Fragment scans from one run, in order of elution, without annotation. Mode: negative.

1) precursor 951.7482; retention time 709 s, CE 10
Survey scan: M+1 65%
  ion at 951.7419, 10000
  ion at 836.7095, 3125
  ion at 396.7238, 1830
  ion at 451.8159, 1606
  ion at 366.2337, 937
  ion at 367.9311, 892
  ion at 622.9600, 848
  ion at 331.2263, 625
  ion at 781.2298, 625

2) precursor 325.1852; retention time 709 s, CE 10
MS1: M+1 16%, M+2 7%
  ion at 325.1845, 10000
  ion at 183.0101, 3005
  ion at 200.8511, 1175
  ion at 282.2808, 1037
  ion at 285.1830, 714
  ion at 144.9212, 622
  ion at 240.9919, 459
  ion at 257.8371, 323

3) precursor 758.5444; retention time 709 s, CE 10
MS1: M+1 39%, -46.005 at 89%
  ion at 712.5402, 10000
  ion at 713.5399, 3945
  ion at 758.5385, 1736
  ion at 712.5770, 626
  ion at 713.5618, 545
  ion at 527.5847, 542
  ion at 715.5457, 508
  ion at 739.7570, 424
  ion at 664.4606, 350
  ion at 714.5599, 334
  ion at 532.4759, 315
  ion at 294.2411, 212

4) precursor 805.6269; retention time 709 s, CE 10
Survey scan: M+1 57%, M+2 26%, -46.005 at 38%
  ion at 759.6175, 10000
  ion at 760.6177, 5205
  ion at 759.6514, 5024
  ion at 618.4012, 2126
  ion at 765.4273, 2126
  ion at 497.1800, 1946
  ion at 516.7258, 1855
  ion at 803.4803, 1628
  ion at 621.2465, 1448
  ion at 762.6198, 1448
  ion at 645.5464, 1403
  ion at 761.6343, 950
  ion at 603.3638, 860
  ion at 627.5191, 860

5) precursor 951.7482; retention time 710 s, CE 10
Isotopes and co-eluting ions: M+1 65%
  ion at 951.7422, 10000
  ion at 905.6797, 4800
  ion at 178.0641, 4019
  ion at 684.6691, 3906
  ion at 835.3458, 3794
  ion at 792.9468, 3684
  ion at 679.6960, 3125
  ion at 700.0499, 2903
  ion at 760.2707, 2903
  ion at 227.1983, 2233
  ion at 729.7880, 2009
  ion at 936.4519, 1897
  ion at 321.0783, 1786
  ion at 331.1984, 1675

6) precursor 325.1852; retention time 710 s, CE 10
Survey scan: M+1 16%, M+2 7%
  ion at 325.1844, 10000
  ion at 183.0121, 1923
  ion at 254.0844, 1519
  ion at 210.2238, 810
  ion at 281.2444, 709
  ion at 171.8758, 506

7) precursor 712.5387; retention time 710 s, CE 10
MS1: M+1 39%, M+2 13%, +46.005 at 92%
  ion at 712.5369, 10000
  ion at 621.4437, 741
  ion at 533.4772, 714
  ion at 60.9060, 479
  ion at 551.4813, 400
  ion at 204.2372, 374
  ion at 350.8099, 361
  ion at 550.4810, 354
  ion at 566.8682, 341
  ion at 532.4688, 328
  ion at 170.0527, 321
  ion at 132.0503, 315
  ion at 264.2329, 308
  ion at 280.7146, 295

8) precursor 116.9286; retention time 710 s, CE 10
  ion at 116.9281, 10000
  ion at 99.9258, 1439

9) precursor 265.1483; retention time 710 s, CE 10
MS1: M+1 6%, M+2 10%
  ion at 265.1492, 10000
  ion at 165.0022, 3083

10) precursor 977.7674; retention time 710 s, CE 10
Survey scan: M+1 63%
  ion at 977.7648, 10000
  ion at 877.4892, 4539
  ion at 866.6372, 4380
  ion at 931.3492, 3521
  ion at 931.7875, 3130
  ion at 235.0964, 2502
  ion at 715.6775, 2112
  ion at 281.2541, 1877
  ion at 919.7796, 1877
  ion at 92.9397, 1174
  ion at 888.1474, 1174
  ion at 279.2314, 1095

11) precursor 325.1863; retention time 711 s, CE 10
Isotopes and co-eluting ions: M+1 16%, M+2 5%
  ion at 325.1884, 10000
  ion at 183.0135, 4199
  ion at 184.0164, 1689
  ion at 101.9561, 1095
  ion at 102.9341, 714
  ion at 258.0656, 690
  ion at 198.0332, 524
  ion at 285.8954, 405
  ion at 219.2719, 357

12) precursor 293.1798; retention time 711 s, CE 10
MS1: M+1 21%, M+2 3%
  ion at 293.1797, 10000
  ion at 245.7616, 1931
  ion at 155.9378, 1517
  ion at 183.0101, 1035

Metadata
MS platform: Waters SYNAPT G2-S
